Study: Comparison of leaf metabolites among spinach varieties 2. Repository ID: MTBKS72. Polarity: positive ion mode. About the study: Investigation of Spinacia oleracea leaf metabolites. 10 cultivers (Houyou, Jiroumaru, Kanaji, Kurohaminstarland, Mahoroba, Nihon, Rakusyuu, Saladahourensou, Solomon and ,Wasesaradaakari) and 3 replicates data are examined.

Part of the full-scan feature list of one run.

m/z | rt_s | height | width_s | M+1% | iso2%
179.869 | 2364 | 1.6e4 | 78 | - | -
460.683 | 2369 | 2.6e4 | 12 | - | -
460.688 | 2370 | 3.0e4 | 12 | - | -
345.520 | 2370 | 1.6e4 | 12 | - | -
502.553 | 2372 | 3.0e4 | 14 | - | -
995.606 | 2372 | 2.2e4 | 7 | - | -
381.036 | 2372 | 1.5e4 | 23 | - | -
1105.585 | 2373 | 3.3e4 | 47 | - | -
1126.596 | 2373 | 2.0e4 | 13 | 87 | -
1069.572 | 2373 | 1.7e4 | 15 | - | -
259.162 | 2373 | 1.6e4 | 10 | - | -
552.819 | 2374 | 4.4e4 | 17 | - | -
789.734 | 2374 | 4.2e4 | 18 | - | -
394.873 | 2374 | 3.8e4 | 12 | - | -
425.249 | 2374 | 3.2e4 | 13 | - | -
502.565 | 2374 | 2.8e4 | 13 | - | -
1470.420 | 2374 | 2.0e4 | 12 | - | -
345.513 | 2374 | 1.9e4 | 40 | - | -
378.031 | 2374 | 1.5e4 | 17 | 39 | 43
690.986 | 2376 | 2.8e4 | 6 | - | -
502.545 | 2376 | 2.3e4 | 32 | - | -
1103.317 | 2376 | 2.1e4 | 14 | - | -
1102.565 | 2377 | 3.4e4 | 11 | 117 | -
789.747 | 2377 | 2.6e4 | 6 | - | -
269.800 | 2377 | 1.7e4 | 48 | - | -
1470.085 | 2379 | 3.0e4 | 11 | 47 | -
368.538 | 2379 | 2.4e4 | 43 | - | -
1469.749 | 2379 | 2.3e4 | 16 | 78 | -
394.852 | 2379 | 2.1e4 | 8 | - | -
1102.315 | 2379 | 1.5e4 | 11 | - | -
381.036 | 2379 | 1.5e4 | 8 | - | -
359.727 | 2379 | 1.4e4 | 20 | - | -
269.798 | 2379 | 1.3e4 | 23 | - | -
179.870 | 2379 | 1.3e4 | 9 | - | -
394.864 | 2381 | 3.2e4 | 50 | - | -
460.675 | 2381 | 2.7e4 | 34 | - | -
359.736 | 2381 | 2.2e4 | 169 | - | -
789.718 | 2382 | 4.2e4 | 22 | - | -
394.867 | 2382 | 3.2e4 | 18 | - | -
502.558 | 2382 | 3.1e4 | 36 | - | -
1381.961 | 2382 | 3.0e4 | 29 | - | -
921.329 | 2382 | 2.8e4 | 16 | - | -
368.544 | 2382 | 2.3e4 | 22 | - | -
493.338 | 2386 | 3.8e4 | 11 | - | -
1263.660 | 2386 | 2.9e4 | 7 | 44 | -
1326.797 | 2386 | 2.7e4 | 5 | - | -
440.278 | 2386 | 1.7e4 | 9 | - | -
677.372 | 2386 | 1.4e4 | 9 | - | -
425.238 | 2388 | 3.2e4 | 26 | - | -
541.615 | 2388 | 1.8e4 | 20 | - | -
215.842 | 2388 | 1.6e4 | 128 | - | -
1137.603 | 2388 | 1.5e4 | 9 | 186 | -
789.702 | 2389 | 4.4e4 | 25 | - | -
394.860 | 2389 | 3.6e4 | 7 | - | -
921.315 | 2389 | 3.3e4 | 34 | - | -
460.671 | 2389 | 2.9e4 | 8 | - | -
614.205 | 2391 | 4.1e4 | 7 | - | -
425.224 | 2391 | 2.6e4 | 7 | - | -
394.851 | 2391 | 2.6e4 | 7 | - | -
502.534 | 2391 | 2.6e4 | 5 | - | -
179.868 | 2391 | 1.4e4 | 80 | - | -
394.856 | 2393 | 4.2e4 | 7 | - | -
425.229 | 2393 | 3.5e4 | 8 | - | -
502.541 | 2393 | 3.2e4 | 7 | - | -
368.532 | 2393 | 3.0e4 | 10 | - | -
460.664 | 2393 | 2.9e4 | 5 | - | -
611.288 | 2393 | 2.2e4 | 30 | - | -
345.501 | 2393 | 1.9e4 | 23 | - | -
284.332 | 2395 | 3.7e4 | 10 | - | -
541.615 | 2396 | 2.9e4 | 10 | - | -
345.513 | 2396 | 1.3e4 | 26 | - | -
552.821 | 2398 | 4.0e4 | 10 | - | -
789.733 | 2398 | 3.5e4 | 9 | - | -
502.564 | 2398 | 3.2e4 | 11 | - | -
425.249 | 2398 | 3.1e4 | 7 | - | -
921.350 | 2398 | 3.0e4 | 5 | - | -
394.873 | 2398 | 2.9e4 | 14 | - | -
269.804 | 2398 | 1.8e4 | 207 | - | -
502.572 | 2398 | 1.8e4 | 9 | - | -
394.878 | 2400 | 2.9e4 | 9 | - | -
614.251 | 2400 | 2.6e4 | 9 | - | -
691.033 | 2400 | 2.5e4 | 9 | - | -
539.599 | 2400 | 2.1e4 | 80 | - | -
425.255 | 2400 | 2.0e4 | 7 | - | -
269.804 | 2400 | 1.8e4 | 53 | - | -
460.692 | 2400 | 1.8e4 | 9 | - | -
552.810 | 2401 | 4.0e4 | 19 | - | -
425.242 | 2401 | 3.0e4 | 19 | - | -
381.036 | 2401 | 1.8e4 | 28 | - | -
607.265 | 2403 | 1.4e4 | 40 | - | -
154.174 | 2403 | 1.3e4 | 26 | - | -
614.215 | 2405 | 3.9e4 | 9 | - | -
552.800 | 2405 | 3.3e4 | 12 | - | -
539.594 | 2405 | 1.9e4 | 46 | - | -
551.352 | 2405 | 1.8e4 | 50 | - | -
1381.963 | 2407 | 2.9e4 | 9 | - | -
1105.586 | 2407 | 2.6e4 | 9 | - | -
921.331 | 2408 | 2.7e4 | 12 | - | -
502.557 | 2408 | 2.2e4 | 10 | - | -
345.508 | 2408 | 1.6e4 | 19 | - | -
269.807 | 2408 | 1.3e4 | 24 | - | -
359.729 | 2410 | 1.3e4 | 32 | - | -
552.812 | 2412 | 2.9e4 | 13 | - | -
539.608 | 2412 | 2.1e4 | 40 | - | -
502.570 | 2412 | 1.9e4 | 8 | - | -
460.686 | 2412 | 1.7e4 | 11 | - | -
215.843 | 2412 | 1.6e4 | 37 | - | -
345.512 | 2412 | 1.3e4 | 14 | - | -
789.732 | 2413 | 3.2e4 | 11 | - | -
425.248 | 2413 | 1.7e4 | 25 | - | -
502.542 | 2415 | 3.6e4 | 39 | - | -
425.227 | 2415 | 3.5e4 | 9 | - | -
955.576 | 2415 | 2.3e4 | 6 | - | -
394.850 | 2415 | 2.3e4 | 19 | - | -
1049.056 | 2415 | 1.6e4 | 6 | 101 | -
921.313 | 2416 | 3.3e4 | 23 | - | -
552.799 | 2418 | 4.5e4 | 8 | - | -
789.704 | 2418 | 3.9e4 | 29 | - | -
394.863 | 2418 | 3.4e4 | 13 | - | -
1381.944 | 2418 | 3.3e4 | 22 | - | -
460.665 | 2418 | 2.4e4 | 23 | - | -
368.540 | 2418 | 2.2e4 | 35 | - | -
690.970 | 2418 | 1.8e4 | 13 | - | -
691.027 | 2423 | 4.6e4 | 10 | - | -
394.878 | 2423 | 3.6e4 | 17 | - | -
502.574 | 2423 | 2.8e4 | 12 | - | -
368.553 | 2423 | 2.0e4 | 14 | - | -
1105.572 | 2424 | 3.1e4 | 22 | - | -
460.674 | 2424 | 2.6e4 | 17 | - | -
359.729 | 2426 | 1.6e4 | 32 | - | -
552.826 | 2428 | 4.1e4 | 10 | - | -
614.246 | 2428 | 3.3e4 | 9 | - | -
425.253 | 2428 | 2.7e4 | 14 | - | -
1123.591 | 2428 | 2.1e4 | 12 | 53 | -
1067.568 | 2428 | 2.0e4 | 9 | 121 | -
368.547 | 2428 | 1.5e4 | 16 | - | -
269.806 | 2428 | 1.4e4 | 34 | - | -
179.870 | 2428 | 1.4e4 | 39 | - | -
552.805 | 2430 | 4.1e4 | 20 | - | -
789.719 | 2430 | 3.6e4 | 15 | - | -
502.556 | 2430 | 2.5e4 | 12 | - | -
269.804 | 2430 | 1.9e4 | 37 | - | -
614.236 | 2431 | 3.4e4 | 9 | - | -
368.543 | 2431 | 2.0e4 | 17 | - | -
539.590 | 2431 | 1.6e4 | 7 | - | -
551.854 | 2433 | 1.4e4 | 35 | - | -
793.401 | 2433 | 1.4e4 | 14 | - | -
1159.654 | 2435 | 1.6e4 | 20 | 155 | -
599.410 | 2437 | 3.0e4 | 9 | - | -
1381.889 | 2437 | 2.6e4 | 9 | - | -
1105.531 | 2437 | 2.3e4 | 7 | - | -
595.288 | 2437 | 2.2e4 | 16 | - | -
425.211 | 2437 | 2.1e4 | 7 | - | -
539.609 | 2437 | 1.5e4 | 25 | - | -
614.219 | 2439 | 3.9e4 | 13 | - | -
493.337 | 2439 | 2.2e4 | 13 | - | -
236.184 | 2440 | 2.4e4 | 11 | - | -
502.548 | 2440 | 2.3e4 | 16 | - | -
1137.602 | 2440 | 1.3e4 | 11 | 104 | -
614.200 | 2442 | 3.1e4 | 15 | - | -
381.036 | 2442 | 1.6e4 | 47 | - | -
215.842 | 2442 | 1.6e4 | 64 | - | -
1263.658 | 2442 | 1.4e4 | 7 | 67 | -
539.588 | 2444 | 1.5e4 | 22 | - | -
425.227 | 2446 | 2.8e4 | 20 | - | -
368.531 | 2446 | 1.8e4 | 23 | - | -
465.261 | 2446 | 1.7e4 | 9 | - | -
690.959 | 2450 | 4.1e4 | 25 | - | -
614.191 | 2450 | 3.8e4 | 14 | - | -
552.774 | 2450 | 3.6e4 | 13 | - | -
394.840 | 2450 | 3.2e4 | 11 | - | -
789.660 | 2450 | 3.1e4 | 18 | - | -
460.647 | 2450 | 2.7e4 | 18 | - | -
500.299 | 2450 | 2.6e4 | 16 | - | -
502.524 | 2450 | 2.6e4 | 13 | - | -
394.845 | 2451 | 2.8e4 | 13 | - | -
425.215 | 2451 | 2.5e4 | 9 | - | -
368.520 | 2451 | 2.3e4 | 16 | - | -
215.844 | 2451 | 1.3e4 | 39 | - | -
345.487 | 2451 | 1.3e4 | 11 | - | -
179.869 | 2455 | 1.4e4 | 32 | - | -
789.686 | 2458 | 4.3e4 | 20 | - | -
1014.611 | 2458 | 2.4e4 | 15 | - | -
368.525 | 2458 | 2.2e4 | 7 | - | -
1052.048 | 2458 | 1.7e4 | 20 | - | -
1091.542 | 2458 | 1.7e4 | 20 | 70 | -
394.855 | 2460 | 4.2e4 | 40 | - | -
502.541 | 2460 | 3.4e4 | 13 | - | -
484.276 | 2460 | 3.0e4 | 17 | - | -
368.530 | 2460 | 2.8e4 | 15 | - | -
325.176 | 2460 | 1.4e4 | 40 | - | -
789.703 | 2462 | 3.8e4 | 13 | - | -
552.800 | 2462 | 3.8e4 | 9 | - | -
585.375 | 2462 | 2.1e4 | 13 | - | -
1051.616 | 2462 | 2.1e4 | 11 | 46 | -
345.497 | 2462 | 1.8e4 | 15 | - | -
552.808 | 2464 | 4.5e4 | 20 | - | -
394.866 | 2464 | 3.9e4 | 11 | - | -
460.676 | 2464 | 3.0e4 | 13 | - | -
997.583 | 2464 | 3.0e4 | 11 | 53 | -
465.262 | 2464 | 2.5e4 | 31 | - | -
257.661 | 2464 | 1.9e4 | 9 | - | -
537.304 | 2464 | 1.8e4 | 11 | - | -
553.278 | 2464 | 1.7e4 | 11 | - | -
636.396 | 2464 | 1.5e4 | 11 | - | -
376.033 | 2464 | 1.4e4 | 31 | - | -
1067.570 | 2466 | 4.2e4 | 15 | 137 | -
394.850 | 2466 | 4.1e4 | 19 | - | -
502.534 | 2466 | 3.3e4 | 29 | - | -
460.660 | 2466 | 3.2e4 | 22 | - | -
532.337 | 2466 | 1.6e4 | 11 | - | -
599.390 | 2466 | 1.4e4 | 17 | - | -
425.237 | 2468 | 1.9e4 | 19 | - | -
378.031 | 2468 | 1.3e4 | 45 | - | -
789.722 | 2470 | 4.4e4 | 17 | - | -
1381.972 | 2470 | 3.2e4 | 16 | - | -
423.275 | 2470 | 3.1e4 | 11 | - | -
502.556 | 2472 | 3.3e4 | 17 | - | -
394.873 | 2472 | 3.0e4 | 14 | - | -
611.288 | 2472 | 2.4e4 | 78 | - | -
359.736 | 2472 | 2.0e4 | 30 | - | -
394.883 | 2472 | 1.8e4 | 21 | - | -
552.814 | 2473 | 3.9e4 | 14 | - | -
394.869 | 2473 | 3.4e4 | 11 | - | -
921.339 | 2473 | 3.1e4 | 11 | - | -
425.245 | 2473 | 3.1e4 | 7 | - | -
1105.596 | 2473 | 2.7e4 | 7 | - | -
460.681 | 2473 | 2.4e4 | 14 | - | -
368.547 | 2473 | 2.2e4 | 7 | - | -
539.613 | 2475 | 1.5e4 | 19 | - | -
345.513 | 2475 | 1.4e4 | 14 | - | -
502.574 | 2479 | 2.2e4 | 11 | - | -
460.693 | 2479 | 2.1e4 | 9 | - | -
691.027 | 2481 | 4.5e4 | 12 | - | -
614.248 | 2481 | 4.4e4 | 12 | - | -
541.613 | 2481 | 4.0e4 | 9 | - | -
789.740 | 2481 | 3.6e4 | 11 | - | -
425.249 | 2481 | 2.2e4 | 7 | - | -
539.593 | 2481 | 1.7e4 | 26 | - | -
215.844 | 2481 | 1.6e4 | 27 | - | -
359.739 | 2481 | 1.6e4 | 21 | - | -
502.566 | 2482 | 2.8e4 | 20 | - | -
460.687 | 2482 | 2.8e4 | 11 | - | -
368.554 | 2482 | 2.3e4 | 18 | - | -
539.601 | 2482 | 2.0e4 | 29 | - | -
614.220 | 2486 | 4.0e4 | 14 | - | -
541.616 | 2486 | 2.8e4 | 33 | - | -
425.230 | 2486 | 2.6e4 | 9 | - | -
460.667 | 2486 | 2.4e4 | 9 | - | -
810.887 | 2488 | 2.6e4 | 451 | - | -
469.354 | 2489 | 2.3e4 | 92 | - | -
269.803 | 2489 | 1.8e4 | 22 | - | -
359.731 | 2489 | 1.5e4 | 28 | - | -
690.984 | 2491 | 4.0e4 | 12 | - | -
368.530 | 2493 | 1.9e4 | 9 | - | -
345.497 | 2493 | 1.4e4 | 37 | - | -
614.236 | 2494 | 3.7e4 | 13 | - | -
368.547 | 2494 | 1.6e4 | 14 | - | -
394.874 | 2496 | 1.5e4 | 6 | - | -
425.247 | 2496 | 1.4e4 | 18 | - | -
551.353 | 2497 | 2.1e4 | 11 | - | -
681.406 | 2497 | 1.8e4 | 19 | - | -
691.006 | 2499 | 4.4e4 | 15 | - | -
614.228 | 2499 | 4.1e4 | 18 | - | -
552.807 | 2499 | 3.7e4 | 15 | - | -
425.236 | 2499 | 2.6e4 | 26 | - | -
368.541 | 2499 | 2.4e4 | 24 | - | -
698.432 | 2499 | 1.9e4 | 16 | - | -
381.036 | 2499 | 1.8e4 | 33 | - | -
291.708 | 2499 | 1.7e4 | 9 | - | -
327.653 | 2499 | 1.4e4 | 20 | - | -
599.410 | 2502 | 2.9e4 | 14 | - | -
394.847 | 2504 | 2.2e4 | 9 | - | -
552.785 | 2505 | 3.4e4 | 34 | - | -
215.841 | 2505 | 1.5e4 | 45 | - | -
522.283 | 2508 | 1.8e4 | 14 | - | -
394.857 | 2510 | 3.1e4 | 13 | - | -
425.229 | 2510 | 2.9e4 | 13 | - | -
502.542 | 2510 | 2.6e4 | 8 | - | -
269.801 | 2510 | 1.6e4 | 44 | - | -
179.869 | 2510 | 1.3e4 | 69 | - | -
236.185 | 2512 | 2.8e4 | 31 | - | -
359.739 | 2512 | 1.7e4 | 43 | - | -
690.963 | 2515 | 3.0e4 | 31 | - | -
614.187 | 2515 | 2.6e4 | 27 | - | -
394.845 | 2515 | 2.2e4 | 16 | - | -
552.775 | 2515 | 2.2e4 | 16 | - | -
394.839 | 2515 | 1.8e4 | 8 | - | -
502.525 | 2515 | 1.4e4 | 7 | - | -
368.518 | 2515 | 1.3e4 | 18 | - | -
215.842 | 2517 | 1.5e4 | 66 | - | -
179.869 | 2517 | 1.3e4 | 32 | - | -
269.804 | 2518 | 1.8e4 | 50 | 37 | -
539.585 | 2518 | 1.6e4 | 102 | - | -
179.869 | 2518 | 1.5e4 | 51 | - | -
690.976 | 2522 | 4.3e4 | 20 | - | -
394.852 | 2523 | 2.8e4 | 37 | - | -
502.528 | 2523 | 2.7e4 | 18 | - | -
425.222 | 2523 | 2.7e4 | 20 | - | -
921.288 | 2523 | 2.6e4 | 17 | - | -
368.526 | 2523 | 1.9e4 | 20 | - | -
691.007 | 2527 | 4.4e4 | 12 | - | -
614.231 | 2527 | 4.0e4 | 9 | - | -
552.810 | 2527 | 3.3e4 | 12 | - | -
789.718 | 2527 | 3.1e4 | 11 | - | -
394.867 | 2527 | 3.0e4 | 10 | - | -
552.768 | 2528 | 2.0e4 | 21 | - | -
394.840 | 2528 | 1.7e4 | 22 | - | -
425.230 | 2530 | 2.6e4 | 11 | - | -
381.036 | 2530 | 1.4e4 | 29 | - | -
394.860 | 2532 | 2.9e4 | 11 | - | -
1105.560 | 2532 | 2.2e4 | 12 | - | -
614.194 | 2534 | 2.9e4 | 16 | - | -
368.522 | 2534 | 1.5e4 | 17 | - | -
236.185 | 2535 | 2.6e4 | 26 | - | -
552.777 | 2535 | 2.3e4 | 9 | - | -
378.031 | 2537 | 1.4e4 | 45 | - | -
394.850 | 2539 | 3.3e4 | 25 | - | -
789.679 | 2541 | 3.7e4 | 50 | - | -
552.789 | 2541 | 3.7e4 | 23 | - | -
368.530 | 2541 | 2.0e4 | 63 | - | -
359.736 | 2541 | 1.9e4 | 39 | - | -
539.601 | 2541 | 1.6e4 | 32 | - | -
382.030 | 2541 | 1.5e4 | 24 | - | -
215.844 | 2541 | 1.4e4 | 42 | - | -
691.002 | 2542 | 4.5e4 | 12 | - | -
425.238 | 2542 | 2.7e4 | 8 | - | -
368.539 | 2542 | 2.1e4 | 37 | - | -
269.804 | 2542 | 1.5e4 | 62 | - | -
1037.556 | 2546 | 1.8e4 | 16 | - | -
552.781 | 2547 | 4.0e4 | 13 | - | -
502.531 | 2547 | 2.9e4 | 10 | - | -
425.222 | 2547 | 2.8e4 | 22 | - | -
236.185 | 2547 | 2.6e4 | 8 | - | -
614.211 | 2549 | 4.3e4 | 16 | - | -
921.297 | 2549 | 3.1e4 | 50 | - | -
1105.556 | 2549 | 2.7e4 | 16 | - | -
1063.570 | 2549 | 1.4e4 | 6 | - | -
1037.053 | 2550 | 1.7e4 | 11 | 90 | -
789.693 | 2552 | 3.2e4 | 13 | - | -
1381.928 | 2552 | 2.8e4 | 45 | - | -
1390.870 | 2552 | 1.7e4 | 11 | - | -
368.534 | 2552 | 1.6e4 | 16 | - | -
227.147 | 2554 | 1.9e4 | 14 | - | -
614.196 | 2557 | 3.4e4 | 6 | - | -
469.354 | 2557 | 2.6e4 | 31 | - | -
552.805 | 2558 | 3.0e4 | 7 | - | -
541.616 | 2558 | 2.6e4 | 11 | - | -
394.859 | 2560 | 3.4e4 | 23 | - | -
789.706 | 2560 | 3.3e4 | 10 | - | -
405.207 | 2562 | 1.5e4 | 81 | - | -
614.191 | 2563 | 4.2e4 | 8 | - | -
690.963 | 2563 | 4.0e4 | 17 | - | -
394.843 | 2563 | 3.3e4 | 15 | - | -
502.524 | 2563 | 2.3e4 | 18 | - | -
359.737 | 2563 | 1.5e4 | 24 | - | -
236.185 | 2565 | 2.9e4 | 12 | - | -
551.353 | 2565 | 1.9e4 | 8 | 100 | -
394.864 | 2567 | 2.5e4 | 28 | - | -
1105.541 | 2568 | 2.6e4 | 34 | - | -
368.531 | 2568 | 1.9e4 | 21 | - | -
394.853 | 2570 | 3.0e4 | 19 | - | -
236.184 | 2570 | 2.9e4 | 13 | - | -
691.008 | 2572 | 4.1e4 | 8 | - | -
789.721 | 2572 | 3.4e4 | 6 | - | -
394.870 | 2572 | 2.9e4 | 13 | - | -
480.309 | 2572 | 2.0e4 | 10 | - | -
382.030 | 2572 | 1.5e4 | 39 | - | -
552.784 | 2573 | 3.0e4 | 29 | - | -
425.240 | 2575 | 2.6e4 | 16 | - | -
502.539 | 2575 | 2.5e4 | 29 | - | -
460.663 | 2575 | 2.4e4 | 17 | - | -
460.676 | 2575 | 2.3e4 | 29 | - | -
552.796 | 2576 | 3.5e4 | 22 | - | -
394.856 | 2576 | 3.0e4 | 17 | - | -
690.994 | 2578 | 4.1e4 | 11 | - | -
812.418 | 2578 | 2.3e4 | 95 | - | -
520.329 | 2578 | 1.9e4 | 16 | - | -
1128.611 | 2579 | 2.4e4 | 16 | 59 | -
551.353 | 2579 | 1.4e4 | 90 | - | -
552.790 | 2584 | 3.0e4 | 13 | - | -
1105.560 | 2584 | 2.6e4 | 11 | - | -
368.534 | 2584 | 2.0e4 | 16 | - | -
394.859 | 2586 | 3.1e4 | 13 | - | -
460.667 | 2586 | 2.7e4 | 44 | - | -
269.802 | 2586 | 1.7e4 | 96 | - | -
539.589 | 2586 | 1.6e4 | 21 | - | -
394.865 | 2588 | 2.6e4 | 10 | - | -
614.246 | 2593 | 3.7e4 | 12 | - | -
394.877 | 2593 | 2.8e4 | 12 | - | -
425.251 | 2593 | 2.2e4 | 10 | - | -
502.567 | 2593 | 1.9e4 | 12 | - | -
765.534 | 2593 | 1.6e4 | 37 | - | -
425.245 | 2593 | 1.4e4 | 14 | - | -
614.237 | 2594 | 3.9e4 | 23 | - | -
789.721 | 2594 | 3.8e4 | 21 | - | -
394.873 | 2594 | 3.1e4 | 9 | - | -
921.335 | 2594 | 2.7e4 | 16 | - | -
502.561 | 2594 | 2.6e4 | 14 | - | -
425.247 | 2594 | 2.5e4 | 12 | - | -
